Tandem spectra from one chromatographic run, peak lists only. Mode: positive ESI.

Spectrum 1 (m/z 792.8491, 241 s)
169.1016;7
198.9921;7
217.1175;8
229.1151;12
229.1534;100
230.1559;20
231.8190;8
233.1677;7
240.1028;9
245.0735;7
303.1258;7
323.1416;7
328.2201;7
345.1475;7
360.1718;8
462.2721;7
541.2225;11
556.2104;7
559.2304;10
566.7003;8
627.8076;8
656.2687;8
660.2977;8
661.7850;8
661.9230;8
665.0873;7
686.1987;7
699.2556;12

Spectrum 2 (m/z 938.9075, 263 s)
112.0459;15
122.0726;13
129.1161;12
132.0967;16
136.0741;11
140.0635;11
211.1422;16
217.1203;26
227.1781;11
231.1746;16
310.2223;18
349.2026;15
412.2823;12
413.1223;11
431.2476;13
441.3074;100
442.3048;36
455.1997;12
484.8720;13
526.3193;13
621.2989;17
700.2446;14
727.1138;12
743.6515;12
769.7882;13
798.3225;16
900.4241;12
929.9009;13

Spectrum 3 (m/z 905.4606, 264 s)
213.0887;16
298.1735;19
326.1680;20
345.1783;12
370.1956;13
387.2112;12
393.2348;13
425.2385;47
528.3060;25
529.2877;12
540.2712;19
590.3199;100
591.3204;42
595.2968;21
623.3093;29
626.3126;19
627.2900;19
628.3024;17
641.3112;33
642.3140;29
712.3801;15
722.3795;13
723.3689;12
740.3815;38
741.3841;28
741.4956;12
853.9595;15
905.4547;35

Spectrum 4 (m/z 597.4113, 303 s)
132.0994;13
158.0779;32
159.0876;17
177.1224;14
199.1507;25
227.1416;21
227.1812;21
228.1531;13
295.2451;15
319.2418;32
320.2443;16
331.2168;13
337.2543;42
338.2496;24
355.2601;17
412.1278;13
412.2826;100
413.2873;46
413.3893;12
414.2873;21
430.2882;36
431.2945;16
464.2656;13
488.2794;15
504.2654;12
505.2578;18
506.2621;13
522.2718;13

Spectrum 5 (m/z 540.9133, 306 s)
88.9028;11
108.0300;12
135.0882;11
135.9954;15
153.0016;31
200.9546;27
202.9532;26
210.0655;42
219.2048;10
261.1671;11
324.9949;10
327.2313;10
340.4180;11
352.9471;100
353.9514;28
354.9478;90
355.0217;12
355.9447;18
356.9477;15
371.4590;11
379.0319;76
380.0355;15
381.0304;52
381.0804;15
417.1727;11
457.9609;14
538.9166;29
540.9143;40

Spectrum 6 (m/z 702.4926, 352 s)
85.0470;5
96.9201;6
111.0845;5
139.1432;5
164.0222;4
164.1164;5
184.0742;6
222.0782;6
273.0606;5
288.2900;100
289.2896;12
289.3347;5
307.1818;5
316.3104;5
361.1573;6
377.1205;5
419.2356;9
420.2321;5
428.1252;5
437.1881;11
438.2322;5
442.1818;5
491.8356;6
505.0113;5
520.6309;6
549.6767;5
655.2153;4
659.1136;6

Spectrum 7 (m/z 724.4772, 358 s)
142.9368;7
184.0741;8
200.1210;7
204.0915;6
227.2174;7
234.1310;8
259.1346;6
279.1910;6
282.3219;9
306.8473;7
307.1886;7
310.2718;6
312.1938;6
339.9565;6
347.2187;6
358.1714;7
423.1794;8
436.9555;6
437.1950;100
437.8535;6
438.1996;34
439.1974;28
439.2605;6
471.1485;6
587.8619;7
627.2699;6
633.0933;7
671.3254;7

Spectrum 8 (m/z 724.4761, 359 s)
87.0997;8
103.1243;7
163.1070;6
177.0117;6
204.0860;6
208.1355;10
241.1700;6
266.8586;10
273.1396;6
310.2699;6
315.1943;6
337.2354;8
381.2042;7
389.7826;8
396.9579;7
430.7453;6
437.1942;100
438.1978;38
439.2013;9
439.5401;8
472.9499;6
484.3045;6
559.1031;7
581.5419;6
598.3141;8
631.4994;6
636.7001;8
654.4324;6

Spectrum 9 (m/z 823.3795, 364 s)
123.9070;11
184.0723;13
226.9658;7
264.2565;9
331.1411;7
338.2433;7
360.2208;7
371.1491;7
385.1025;8
394.4030;7
407.1007;7
409.1777;7
424.8859;7
432.7687;8
436.0583;7
437.1916;100
438.1983;33
441.1079;7
466.3540;8
480.0829;7
490.1526;7
553.1398;8
659.0825;7
659.1234;7
670.9751;9
672.1496;7
677.3544;7
786.9423;9

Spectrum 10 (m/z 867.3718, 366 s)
139.9155;15
157.0831;13
207.9947;14
267.0920;11
269.1621;16
349.2401;10
437.1937;23
438.1885;14
453.1678;100
454.1734;27
454.2253;13
454.4075;15
455.1625;22
456.1663;12
458.7654;12
459.2041;11
567.1354;14
580.8029;11
617.0952;15
629.1727;11
637.0602;11
637.2208;11
685.1729;11
686.8650;11
784.9859;11
787.2097;11
798.1003;11
841.0039;14

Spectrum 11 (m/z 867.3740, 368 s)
153.1642;6
204.0889;5
212.1496;7
234.1586;5
345.1479;5
345.1960;5
361.1726;5
370.8969;5
387.7210;5
397.1164;6
437.1926;17
438.1774;6
451.1556;5
453.1689;100
453.2295;11
453.3073;5
454.1703;24
455.1660;14
475.3306;6
521.3345;5
524.7532;7
589.0970;5
592.0341;5
596.1184;5
605.5446;9
607.5626;5
691.3538;6
728.3492;5

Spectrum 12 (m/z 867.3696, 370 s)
110.0998;1
207.1241;2
279.1212;1
285.9607;2
311.2546;2
324.8518;2
437.1996;8
438.2014;2
448.3600;2
452.3168;1
453.1685;100
453.2711;2
453.3912;2
454.1717;32
454.2363;2
455.1702;19
455.2555;2
456.1770;4
456.5335;1
457.1982;1
480.0785;2
505.1314;2
514.1061;1
569.0733;2
606.5586;2
627.1003;2
694.0995;1
719.3314;2

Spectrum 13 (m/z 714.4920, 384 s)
107.0509;11
135.0837;9
152.0517;10
173.0248;10
184.0705;9
217.1000;9
218.0647;10
275.2426;9
277.1521;10
282.2780;100
283.2800;25
300.1878;9
300.2906;26
301.2943;17
302.2955;17
316.3196;9
317.0602;9
318.3321;10
338.1593;12
421.3002;11
437.1905;53
438.1980;21
439.2355;9
459.2129;9
503.1277;12
553.2662;10
560.8760;12
611.2531;9

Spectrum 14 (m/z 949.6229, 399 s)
104.1018;3
136.0813;3
184.0720;22
184.1039;4
185.0756;3
282.2952;3
338.2982;3
347.2039;3
387.9750;3
433.2982;3
454.2971;8
461.1488;3
478.3326;4
479.3311;3
494.3248;3
496.3407;100
496.8383;4
497.3420;39
498.0765;3
498.2593;4
498.3401;9
499.2685;4
499.3478;5
518.3145;5
518.3237;5
519.3212;5
570.2453;3
624.3210;3

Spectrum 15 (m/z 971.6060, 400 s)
89.1073;9
104.1042;17
117.0886;8
146.9838;9
184.0698;9
187.1089;7
222.1017;7
290.0765;8
371.2679;9
400.3707;8
435.1747;7
437.1927;13
438.1981;8
455.3108;7
459.2472;10
459.3236;7
496.3400;29
497.3386;12
498.8608;7
518.3217;100
519.2557;7
519.3295;47
520.3286;14
522.3511;12
579.8646;7
630.6267;8
689.2117;7
968.4912;7

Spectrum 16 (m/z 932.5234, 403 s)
104.1048;13
151.1140;9
262.0831;10
295.9043;9
300.3421;10
306.1819;10
313.3062;9
321.2071;10
339.2899;20
433.2370;11
437.2912;8
454.2879;9
459.2453;23
460.2667;9
462.2883;10
476.2717;67
476.3263;8
477.2713;12
478.2827;26
480.3173;15
491.7726;10
496.3419;20
498.2517;13
518.3218;100
519.3229;37
521.3251;10
720.0394;9
866.4942;9

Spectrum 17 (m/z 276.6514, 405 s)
94.0567;12
95.0851;12
105.9982;19
107.0137;14
109.0385;11
109.0981;10
119.0844;24
120.0538;12
133.0580;13
149.0211;100
169.0961;13
170.9104;15
172.9487;15
175.1069;12
179.0934;12
183.1221;12
184.0702;12
188.9235;11
191.1188;13
195.1410;11
195.9457;11
202.1533;16
203.9350;12
213.9421;14
216.0991;12
219.1723;10
228.9793;12
274.2241;12

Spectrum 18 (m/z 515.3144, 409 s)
58.0811;3
86.0925;7
104.1041;42
146.9803;4
191.2123;3
215.1622;3
230.9841;3
231.1231;3
274.0333;4
279.1907;3
294.0167;3
297.0717;4
305.3514;3
313.2747;4
314.0653;4
335.2627;3
339.3041;3
354.7707;3
378.7777;4
453.2596;3
459.2485;100
460.2509;12
476.7824;3
478.3319;3
481.9789;3
494.2314;3
500.4109;4
515.3137;3

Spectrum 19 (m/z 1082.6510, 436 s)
104.1015;8
160.1299;9
215.2323;9
260.7081;9
310.3040;11
341.3044;91
342.3075;29
369.3170;9
389.2328;10
394.1938;8
461.2554;8
464.3213;14
465.3104;10
467.9565;9
482.3245;100
482.3962;8
483.3292;19
484.3365;13
486.3050;10
496.1118;10
504.2651;11
504.3023;13
506.1327;8
512.1790;8
546.3487;13
571.2757;9
589.5498;10
769.5191;9

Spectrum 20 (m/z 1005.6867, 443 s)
104.1012;2
104.1239;2
184.0710;16
216.0586;4
341.3077;11
342.3113;3
410.2595;2
421.2682;3
451.9790;2
464.3139;7
465.3198;3
482.3224;33
483.3280;7
484.2823;2
504.3046;4
506.3678;3
507.3577;4
523.3286;2
523.9335;2
524.1793;3
524.3716;100
525.3731;41
526.2894;10
526.3716;6
527.2871;2
527.8701;2
546.3510;2
940.5249;3

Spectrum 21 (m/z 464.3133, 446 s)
93.0645;74
111.1157;100
113.0562;89
127.0374;100
140.0706;100
158.0686;71
159.1175;63
184.0729;95
186.0768;86
196.1085;78
199.1461;85
216.1224;83
219.1046;92
222.0954;65
222.9405;89
230.9840;83
301.1317;86
306.0881;69
322.2947;63
337.1724;82
338.2062;74
361.1678;77
377.1930;69
384.2559;82
392.1712;65
409.1964;74
458.5605;74
461.3529;68

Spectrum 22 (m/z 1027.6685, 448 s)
104.1025;5
184.0702;5
310.2231;6
341.2986;5
385.8824;5
433.2271;5
444.2146;4
487.2915;11
488.2799;5
492.3503;4
521.7370;7
524.3758;12
525.3607;9
525.4212;4
526.3773;5
544.3290;5
545.6701;6
546.3516;100
547.3565;20
547.6035;5
548.2850;8
548.3654;7
554.8232;5
601.1893;5
631.5375;7
635.5101;4
640.2343;5
948.2114;4

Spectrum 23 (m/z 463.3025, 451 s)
91.0582;6
98.0309;6
121.0597;6
127.0399;5
139.0681;5
148.9837;6
164.9297;6
170.0853;5
179.0884;5
184.0732;6
198.0959;5
198.9249;6
199.0970;6
215.0896;5
222.0633;5
249.1790;10
251.0013;5
258.2906;6
287.1083;5
294.3132;14
319.0028;6
329.1944;5
337.1593;7
339.0884;5
355.2544;5
390.2926;5
403.2992;5
463.3044;100

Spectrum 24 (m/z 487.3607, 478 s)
83.0821;9
96.0842;10
117.0099;11
118.0844;7
128.1626;7
133.0880;9
137.0058;11
149.0188;8
149.0880;8
156.0708;11
179.0989;7
183.0479;13
183.0712;7
184.0650;13
213.0158;7
229.0157;7
247.2018;9
263.2272;8
279.2341;9
291.2388;9
331.2640;10
349.3219;8
359.3120;7
379.1028;8
393.3772;8
435.1859;9
442.3361;7
487.3603;100

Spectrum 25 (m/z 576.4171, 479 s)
97.1119;26
117.0670;21
121.0667;23
135.0398;24
150.0555;19
175.1097;20
207.1241;24
211.1284;19
237.0936;19
240.2321;19
251.1271;26
275.1634;23
279.1511;19
286.3104;21
291.2335;24
292.3050;25
293.2089;22
310.2305;24
317.2405;19
321.2427;32
322.2024;22
350.2625;22
351.2528;20
461.2596;19
491.3988;20
556.3467;20
574.1584;23
576.4145;100

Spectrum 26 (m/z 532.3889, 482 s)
81.0632;30
83.0802;34
145.9924;33
159.0549;33
160.0945;31
162.9949;35
171.1340;32
182.0585;31
201.1682;34
203.0163;34
233.1559;31
249.1086;35
263.1915;30
279.0943;34
286.3034;35
291.2264;31
311.2639;46
319.9854;33
321.2509;30
322.0807;34
349.2361;34
371.1219;32
397.2025;32
407.2045;34
487.3835;32
489.2930;41
513.4433;32
532.3849;100

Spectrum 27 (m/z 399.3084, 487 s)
95.0826;9
97.1004;7
124.9967;8
129.0869;8
129.1231;6
130.0622;8
159.1228;6
175.0124;7
179.9726;7
184.0755;11
191.1410;6
194.1982;7
199.1491;7
225.1068;8
228.0721;9
264.2682;8
282.2283;7
295.2111;6
296.2983;12
337.3043;7
338.3017;6
343.2298;6
352.3545;7
354.1460;6
386.1173;6
397.1514;7
397.2386;8
399.3082;100

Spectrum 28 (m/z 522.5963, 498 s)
84.0761;12
89.0584;10
98.9818;11
104.1034;10
105.0691;11
117.0691;19
125.0513;11
135.1154;9
137.1337;10
140.0636;9
149.0233;10
155.0096;15
166.0623;12
184.0714;13
185.0743;9
207.0410;10
225.0888;10
241.0861;9
252.2721;10
264.2654;24
268.2985;10
270.3177;14
282.2792;16
320.2000;9
321.2466;10
423.2359;10
488.5077;10
522.5956;100

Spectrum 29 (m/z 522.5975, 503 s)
82.0598;6
95.0098;6
95.0795;5
99.0868;6
123.1118;7
124.0886;6
124.9951;7
127.1498;7
133.0835;6
140.0686;6
155.1188;5
184.0729;10
209.1260;6
215.1072;6
221.1313;8
223.1014;6
227.0708;5
231.1024;7
237.2225;6
252.2627;9
264.2682;10
270.3168;6
282.2832;7
283.2548;6
348.3645;7
383.3515;10
442.3575;7
522.5950;100

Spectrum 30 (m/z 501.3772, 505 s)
123.0874;9
124.0841;7
136.0489;11
143.9801;9
148.0873;8
151.1509;9
165.1084;9
184.0732;9
185.1292;7
210.1159;11
211.0101;12
220.8918;8
233.2012;9
235.1266;8
282.2151;8
299.9743;9
313.1751;10
343.2188;9
363.2909;11
393.2434;10
400.2037;8
421.1900;8
427.8947;8
436.3241;7
457.3363;8
499.3311;8
499.4313;8
501.3733;100

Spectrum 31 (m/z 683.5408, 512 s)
108.0837;7
151.1483;7
158.9922;6
169.0987;6
177.1209;7
183.2082;6
184.0740;7
214.1195;7
239.2438;7
281.1437;8
282.2781;8
286.0041;7
286.3202;6
337.2711;8
338.0235;7
349.2250;6
349.2993;6
351.2503;34
352.2516;9
353.1961;6
353.2640;100
354.2699;26
366.1603;6
384.1936;6
453.2934;6
543.2399;6
582.6674;6
613.2638;7

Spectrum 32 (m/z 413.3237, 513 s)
79.0516;9
86.0914;7
95.0445;8
95.0911;6
107.0879;6
109.0998;6
113.0922;6
114.0880;6
118.0887;7
122.1057;7
123.1204;7
125.0025;6
127.1116;6
132.0957;6
137.1268;6
167.0578;6
184.0748;11
186.2262;6
203.1751;6
217.0999;13
256.1767;6
257.1225;6
264.2645;6
298.2675;8
299.1656;6
339.3958;6
394.4227;8
413.3250;100

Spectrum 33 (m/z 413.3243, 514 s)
86.0952;20
98.9741;11
109.0990;11
118.0868;11
134.0647;14
135.0816;13
147.1119;11
149.0179;12
162.0780;15
165.1061;13
223.1580;12
224.1331;12
224.1777;13
237.1247;11
255.2395;11
264.2635;19
287.2805;12
292.1799;11
293.1457;11
298.2753;13
305.2447;12
309.1747;11
323.3209;12
352.3535;11
379.3168;11
382.3542;12
411.0456;12
413.3256;100

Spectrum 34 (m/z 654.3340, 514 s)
195.1805;9
227.0411;8
259.1689;13
260.0639;9
264.2667;30
265.2758;12
267.1212;24
282.2840;12
285.2189;13
299.2523;9
323.1842;26
349.2057;11
375.2837;10
377.0956;11
379.2393;11
393.0931;10
433.1980;11
525.1782;13
527.3124;12
581.2439;100
581.3122;8
582.2449;22
583.3665;9
604.6082;11
634.6257;9
637.3048;82
638.3095;27
639.3216;12

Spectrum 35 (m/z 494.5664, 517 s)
85.0415;7
91.0582;9
99.0769;8
99.1165;8
118.0824;8
133.0881;10
140.1509;8
155.1089;9
173.1269;8
181.0758;8
198.9138;8
222.1997;11
241.2655;8
242.2840;10
270.3215;8
285.2723;8
298.2761;7
341.3618;10
347.2930;8
354.7451;7
360.2701;9
431.3559;7
441.3839;7
445.3224;7
450.2902;7
455.5147;7
492.3912;9
494.5688;100

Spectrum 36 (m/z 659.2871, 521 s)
114.0901;5
119.0837;19
125.0736;8
128.1289;4
133.0660;5
213.0652;5
239.1334;4
263.1277;7
264.2665;6
268.1277;4
277.1090;5
337.1693;4
373.2391;4
374.2805;4
377.3063;8
380.2806;4
391.1659;5
396.1063;4
397.1913;4
520.5079;7
531.2671;6
582.2501;15
583.2473;6
585.2505;5
613.5599;4
639.3129;7
640.3086;6
659.2872;100

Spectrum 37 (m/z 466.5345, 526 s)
81.0706;12
98.9800;9
101.0655;8
133.0813;8
137.1317;7
148.0827;7
150.0704;7
151.1145;9
167.0402;8
169.0450;7
184.0762;8
188.1275;7
194.1515;8
199.0597;8
248.1533;7
264.1347;9
270.3086;7
287.9074;10
321.2937;7
325.1857;7
325.3111;10
341.3033;8
361.9968;8
389.3629;7
400.3753;7
420.3507;8
464.3038;7
466.5337;100

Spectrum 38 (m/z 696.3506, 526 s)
67.9395;3
119.0891;4
123.0391;3
184.0722;16
239.0509;4
295.1092;3
303.3478;4
362.2842;3
389.3433;5
392.7435;3
393.0880;6
393.2676;3
401.2816;3
468.3616;3
494.2858;3
525.1769;14
581.2432;41
581.3289;3
582.2528;15
583.2439;3
637.3045;41
638.3071;18
658.0328;3
659.2892;100
660.2876;6
660.9284;3
677.2924;6
694.6318;5

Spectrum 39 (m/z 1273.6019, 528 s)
204.0865;13
296.6852;10
352.2969;11
366.1391;20
397.3695;20
476.2146;10
549.4389;10
564.5383;15
585.0892;13
636.6194;11
637.3047;100
638.3049;54
638.4011;10
638.4463;11
639.3041;11
659.2853;14
676.6202;11
704.5607;11
725.5536;10
725.6312;12
734.5579;10
741.3293;11
767.7394;12
839.6562;15
872.5743;14
912.4611;12
927.5705;10
1273.5892;16

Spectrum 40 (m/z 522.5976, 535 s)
121.0646;3
145.1364;3
165.1646;3
184.0701;3
184.1056;3
193.1885;2
209.0569;3
211.1430;3
214.1402;3
238.2061;3
264.2701;4
268.2532;3
270.2772;5
270.3156;8
271.3191;3
275.2393;3
279.0914;2
301.1391;2
322.3438;3
343.2962;3
358.8301;3
376.9852;2
506.5297;3
506.5936;3
520.4674;2
520.5869;3
520.6191;3
522.5976;100

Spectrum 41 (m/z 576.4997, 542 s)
87.0403;15
88.0707;18
91.0525;18
127.0444;17
164.0069;16
184.0728;74
214.1083;15
219.1722;71
223.1815;16
229.1513;14
264.0925;15
265.2696;15
291.2628;17
293.2167;18
294.9894;14
298.3108;82
298.3550;14
299.3101;26
310.3113;18
320.2645;16
349.2368;16
366.2637;16
379.8158;18
531.3488;14
535.2966;15
573.4190;18
574.4781;21
576.4959;100

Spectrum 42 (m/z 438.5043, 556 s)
95.0795;10
101.0674;10
109.1009;13
113.0923;10
123.1139;11
135.1161;9
149.0225;13
167.9893;12
182.7756;12
184.0705;9
185.0049;11
186.2208;11
195.0913;10
211.2036;9
213.2452;11
226.2506;9
242.2840;10
246.0656;10
253.0968;14
277.1587;11
291.1541;10
311.2574;10
322.2097;10
324.2646;9
332.1765;10
339.2971;11
366.3016;10
438.5010;100

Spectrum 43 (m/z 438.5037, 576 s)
85.1001;10
99.1183;5
138.0712;4
139.1454;5
164.0144;5
170.0671;5
171.1212;5
197.1066;6
214.2606;5
220.1655;5
240.2359;5
242.2827;8
251.1775;4
254.2396;4
260.2813;4
273.2148;5
286.1624;7
294.3240;7
295.3170;5
298.2762;10
349.3628;5
367.3179;5
375.3581;5
375.6971;4
403.3513;5
418.3593;5
428.0673;5
438.5044;100

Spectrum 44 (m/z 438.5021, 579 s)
95.0855;12
99.0551;9
101.0655;7
109.0948;7
112.9993;6
120.1499;9
132.1006;9
137.1292;10
153.1273;7
165.1161;8
207.1636;6
212.8101;7
214.2480;7
234.2315;7
242.1773;7
254.2493;7
259.2339;7
275.2362;7
282.3154;8
296.2609;7
298.2761;6
307.2619;7
317.2585;6
325.3079;6
338.2837;8
422.3333;7
436.3884;8
438.5019;100

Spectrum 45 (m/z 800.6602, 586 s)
101.9970;2
104.1043;2
124.9988;6
184.0732;100
185.0772;7
252.2736;4
264.2675;13
265.2726;4
282.2759;3
283.9971;4
356.3503;3
406.3336;3
521.5100;2
522.5988;2
590.5865;3
602.5874;11
603.5901;6
604.5942;3
620.5947;3
621.4898;6
621.5941;3
659.5967;2
661.6116;5
738.4802;2
745.4766;6
782.6584;5
783.6587;3
798.6650;2

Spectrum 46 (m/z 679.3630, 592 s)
193.0397;12
213.1657;6
215.1415;16
223.0522;28
241.0588;6
241.1946;5
243.1714;5
271.2043;23
272.2106;14
279.1136;36
280.1169;9
335.1783;39
336.1819;10
453.1244;23
455.1212;6
509.1864;100
510.1884;31
511.1917;9
565.2482;59
566.2482;17
567.2485;5
621.3093;70
622.3135;20
623.3152;6
643.2920;29
675.5202;5
676.5185;17
677.5222;7

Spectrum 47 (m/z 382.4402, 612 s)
80.0481;12
81.0674;16
86.1024;12
95.0833;13
106.0618;14
109.1009;18
117.0692;14
129.0689;14
158.0938;12
161.1274;13
184.0742;28
186.2235;15
191.1780;14
205.1236;12
205.2048;12
241.2530;12
264.2700;20
270.3165;14
296.3256;13
321.3217;14
322.3059;15
335.1829;17
339.1688;14
340.3559;13
340.3926;12
341.3615;14
367.3595;19
382.4420;100

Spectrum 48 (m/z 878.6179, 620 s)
146.0885;16
153.0507;17
161.1122;15
175.0911;15
178.0855;15
184.0718;62
193.1081;18
233.1948;18
253.2704;15
254.2488;16
264.2674;54
265.2713;21
278.2249;18
305.9793;27
342.1953;15
438.7892;16
462.2801;14
506.4840;14
518.4904;53
519.4944;26
520.5112;33
536.5030;100
536.5934;18
537.5046;49
538.4990;20
566.2453;14
698.5562;27
860.6162;20

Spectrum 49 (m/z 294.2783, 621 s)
91.0504;10
97.0493;33
109.0986;14
110.0593;21
111.0612;18
124.0749;17
133.0946;11
138.0873;11
139.0748;18
156.0929;12
157.0729;17
158.0910;17
165.0544;15
166.0929;16
182.1898;11
188.1241;18
201.1088;16
202.1051;13
224.1263;11
226.1186;10
227.1360;12
235.0712;13
237.1207;15
254.1431;12
275.2024;16
278.0888;14
292.2569;13
294.2788;100

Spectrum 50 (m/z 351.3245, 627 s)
85.0246;40
86.0284;32
93.0624;41
94.0604;45
95.0819;55
102.0868;43
107.0838;38
111.0820;45
115.0579;36
123.0958;34
124.0694;41
125.0000;36
138.1315;34
140.1080;47
167.7930;41
167.9913;43
184.1660;41
194.1256;36
203.1122;43
219.2132;47
221.1541;35
262.1826;35
262.2180;34
284.2914;100
333.3121;37
349.1823;36
349.2608;47
349.3035;63

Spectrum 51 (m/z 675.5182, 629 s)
114.0941;14
163.0734;15
165.1134;15
166.0911;12
184.0717;100
184.1234;13
186.0739;14
207.2095;13
236.1024;16
255.2288;12
263.2298;12
264.2690;21
282.2891;13
285.0766;14
292.2998;15
310.3068;14
311.2600;18
383.3053;12
416.9487;20
417.3628;16
461.3866;12
522.5814;13
581.4869;14
582.4364;12
586.5212;13
671.4471;13
672.6246;15
673.3646;14

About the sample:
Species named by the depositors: Pseudomonas aeruginosa group
Acquired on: maXis
Study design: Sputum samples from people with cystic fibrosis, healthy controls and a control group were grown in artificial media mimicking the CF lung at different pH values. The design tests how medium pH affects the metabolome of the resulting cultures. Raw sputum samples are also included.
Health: cystic fibrosis
Setting: pH 7.5
Material: sputum culture in artificial CF medium
Data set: WinCF pH Experiments
Keywords: cystic fibrosis
